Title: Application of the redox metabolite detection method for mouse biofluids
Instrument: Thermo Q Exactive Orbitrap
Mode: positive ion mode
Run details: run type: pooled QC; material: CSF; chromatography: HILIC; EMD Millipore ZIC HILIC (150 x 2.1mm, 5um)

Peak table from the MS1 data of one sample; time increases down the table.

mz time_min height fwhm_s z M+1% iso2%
237.018 9.06 4.0e4 28 - - -
479.030 9.06 3.7e4 18 - - -
478.529 9.06 3.5e4 13 - - -
282.063 9.06 3.5e4 33 - - -
417.041 9.06 3.3e4 27 - - -
751.064 9.06 3.3e4 16 - - -
354.975 9.06 3.2e4 13 - - -
374.031 9.06 2.8e4 24 - - -
115.075 9.06 2.8e4 43 - - -
759.053 9.06 2.6e4 7 - - -
574.037 9.06 2.6e4 10 - - -
317.149 9.06 2.4e4 21 - - -
116.016 9.06 2.2e4 34 - - -
146.045 9.08 4.3e4 24 - - -
750.058 9.08 3.6e4 12 - - -
229.235 9.08 3.2e4 39 - - -
240.035 9.08 3.2e4 27 - - -
394.078 9.08 3.1e4 18 - - -
456.060 9.08 3.1e4 19 - - -
574.027 9.08 2.9e4 15 - - -
87.044 9.08 2.0e4 77 - - -
219.047 9.08 1.7e4 10 - - -
516.032 9.11 4.5e4 12 - - -
432.044 9.11 3.8e4 25 - - -
180.110 9.11 3.1e4 37 - - -
147.123 9.11 3.1e4 12 - - -
196.105 9.11 2.8e4 116 - - -
332.005 9.11 2.5e4 56 - - -
297.082 9.11 2.3e4 12 - - -
321.092 9.11 2.3e4 34 - - -
323.017 9.11 2.3e4 6 - - -
440.030 9.11 2.1e4 7 - - -
336.310 9.11 2.0e4 22 - - -
86.060 9.13 5.6e4 46 - - -
559.055 9.13 5.5e4 16 1 51 -
314.011 9.13 4.6e4 21 - - -
417.069 9.13 4.5e4 24 - - -
122.060 9.13 3.3e4 33 - - -
293.097 9.13 3.1e4 19 - - -
283.059 9.13 2.7e4 39 - - -
149.083 9.13 2.6e4 15 - - -
340.000 9.13 2.6e4 7 - - -
112.039 9.13 2.4e4 31 - - -
326.095 9.13 2.4e4 10 - - -
169.170 9.13 2.2e4 12 - - -
258.045 9.13 2.1e4 16 - - -
130.010 9.16 4.6e4 13 - - -
98.984 9.16 4.2e4 66 - - -
127.112 9.16 3.8e4 43 - - -
217.129 9.16 3.1e4 12 - - -
130.058 9.16 2.8e4 15 - - -
405.299 9.16 2.4e4 113 - - -
572.046 9.18 5.0e4 30 - - -
164.136 9.18 2.7e4 60 - - -
425.995 9.18 2.5e4 12 - - -
507.126 9.18 2.4e4 9 - - -
422.337 9.18 2.1e4 32 - - -
377.038 9.21 5.2e4 25 - - -
137.096 9.21 2.1e4 33 - - -
215.164 9.21 2.0e4 9 - - -
169.986 9.23 4.4e4 19 - - -
225.196 9.23 2.3e4 35 - - -
610.004 9.23 2.2e4 13 - - -
230.140 9.23 2.1e4 12 - - -
163.112 9.23 2.0e4 14 - - -
500.001 9.26 3.4e4 6 - - -
293.174 9.26 2.5e4 30 - - -
616.021 9.26 2.4e4 12 - - -
526.431 9.26 2.3e4 44 - - -
340.393 9.26 2.1e4 32 - - -
168.138 9.26 2.0e4 50 - - -
611.012 9.28 5.1e4 15 - - -
366.064 9.28 3.9e4 6 - - -
120.044 9.28 3.8e4 35 - - -
225.053 9.28 3.2e4 11 - - -
595.035 9.28 2.9e4 9 - - -
380.336 9.28 2.8e4 17 - - -
367.059 9.28 2.7e4 6 - - -
603.033 9.28 2.6e4 12 - - -
116.070 9.28 2.4e4 53 - - -
116.107 9.28 2.4e4 10 - - -
570.456 9.28 2.4e4 36 - - -
189.123 9.28 2.3e4 30 - - -
177.013 9.28 1.9e4 14 - - -
708.486 9.28 1.7e4 24 - - -
345.077 9.31 3.9e4 14 - - -
249.108 9.31 3.8e4 18 - - -
121.086 9.31 2.8e4 12 - - -
550.217 9.31 2.6e4 92 - - -
424.362 9.31 2.5e4 21 - - -
280.162 9.31 2.4e4 61 - - -
187.096 9.31 2.4e4 24 - - -
309.226 9.31 2.4e4 38 - - -
237.169 9.31 2.4e4 50 - - -
268.190 9.31 2.3e4 36 - - -
760.218 9.31 2.0e4 48 - - -
252.159 9.31 2.0e4 9 - - -
389.053 9.33 4.9e4 12 - - -
398.982 9.33 4.8e4 15 - - -
267.097 9.33 4.1e4 9 - - -
200.201 9.33 2.5e4 46 - - -
324.976 9.33 2.3e4 12 - - -
482.997 9.33 2.1e4 15 - - -
633.024 9.33 2.1e4 11 - - -
274.023 9.33 2.0e4 24 - - -
126.066 9.33 1.8e4 12 - - -
617.030 9.36 4.9e4 12 - - -
434.004 9.36 3.4e4 8 - - -
203.143 9.36 2.4e4 210 - - -
159.065 9.36 2.2e4 52 - - -
615.938 9.36 2.1e4 11 - - -
237.108 9.38 3.8e4 20 - - -
155.043 9.38 2.5e4 12 - - -
169.170 9.38 1.7e4 17 - - -
360.149 9.41 5.0e4 17 - - -
381.079 9.41 3.4e4 14 - - -
512.414 9.41 2.3e4 21 - - -
166.097 9.41 2.0e4 77 - - -
256.092 9.41 2.0e4 14 - - -
230.139 9.41 2.0e4 8 - - -
440.998 9.41 2.0e4 8 - - -
326.146 9.41 2.0e4 14 - - -
183.138 9.41 1.8e4 44 - - -
155.047 9.41 1.8e4 18 - - -
118.079 9.41 1.6e4 9 - - -
260.983 9.43 3.3e4 12 - - -
213.048 9.43 2.3e4 17 - - -
177.112 9.43 2.2e4 26 - - -
221.074 9.43 1.8e4 24 - - -
151.075 9.43 1.7e4 38 - - -
170.165 9.43 1.5e4 12 - - -
144.102 9.43 1.4e4 14 - - -
280.027 9.46 4.2e4 17 - - -
832.237 9.46 2.2e4 11 - - -
179.128 9.46 2.0e4 35 - - -
254.978 9.46 1.9e4 14 - - -
297.082 9.46 1.3e4 14 - - -
215.035 9.46 1.3e4 12 - - -
296.005 9.48 1.8e4 12 - - -
137.025 9.48 1.7e4 6 - - -
434.980 9.48 1.6e4 8 - - -
223.096 9.48 1.6e4 39 - - -
289.273 9.48 1.3e4 9 - - -
180.102 9.48 1.2e4 11 - - -
276.960 9.51 4.8e4 14 - - -
230.006 9.51 2.8e4 17 - - -
264.967 9.51 2.3e4 17 - - -
111.055 9.51 1.9e4 39 - - -
314.146 9.51 1.8e4 14 - - -
180.985 9.51 1.7e4 9 - - -
157.086 9.53 2.3e4 24 - - -
396.915 9.53 1.8e4 27 - - -
336.310 9.53 1.7e4 8 - - -
198.001 9.53 1.6e4 32 - - -
296.925 9.53 1.5e4 15 - - -
107.085 9.53 1.3e4 12 - - -
106.086 9.53 1.2e4 8 - - -
384.114 9.56 1.8e4 9 - - -
210.170 9.56 1.5e4 18 - - -
202.068 9.58 3.2e4 20 - - -
148.025 9.58 2.6e4 47 - - -
283.957 9.58 1.3e4 9 - - -
162.929 9.61 4.4e4 27 - - -
125.038 9.61 2.8e4 24 - - -
278.268 9.61 2.2e4 53 - - -
181.008 9.61 2.2e4 26 - - -
400.305 9.61 1.8e4 17 - - -
247.226 9.61 1.7e4 30 - - -
133.086 9.61 1.2e4 6 - - -
96.957 9.63 3.5e4 27 - - -
120.972 9.63 2.5e4 27 - - -
180.044 9.63 2.4e4 41 - - -
196.133 9.63 2.4e4 23 - - -
140.959 9.63 2.3e4 23 - - -
168.946 9.63 2.2e4 27 - - -
203.955 9.63 2.2e4 26 - - -
275.257 9.63 1.9e4 39 - - -
249.095 9.63 1.9e4 15 - - -
156.948 9.63 1.7e4 9 - - -
140.107 9.63 1.7e4 32 - - -
425.286 9.63 1.4e4 12 - - -
698.253 9.63 1.3e4 17 - - -
159.100 9.63 1.2e4 8 - - -
150.014 9.66 5.4e4 15 - - -
136.950 9.66 4.9e4 27 - - -
136.064 9.66 4.4e4 14 - - -
122.006 9.66 3.1e4 26 - - -
198.038 9.66 3.0e4 12 - - -
137.984 9.66 2.5e4 27 - - -
243.965 9.66 2.5e4 21 - - -
116.002 9.66 1.9e4 40 - - -
118.065 9.66 1.8e4 32 - - -
154.021 9.66 1.6e4 14 - - -
476.198 9.66 1.4e4 21 - - -
100.024 9.68 2.7e4 56 - - -
133.101 9.68 1.9e4 44 - - -
149.096 9.68 1.5e4 12 - - -
172.141 9.68 1.4e4 17 - - -
316.188 9.68 1.3e4 14 - - -
203.223 9.71 3.6e4 30 - - -
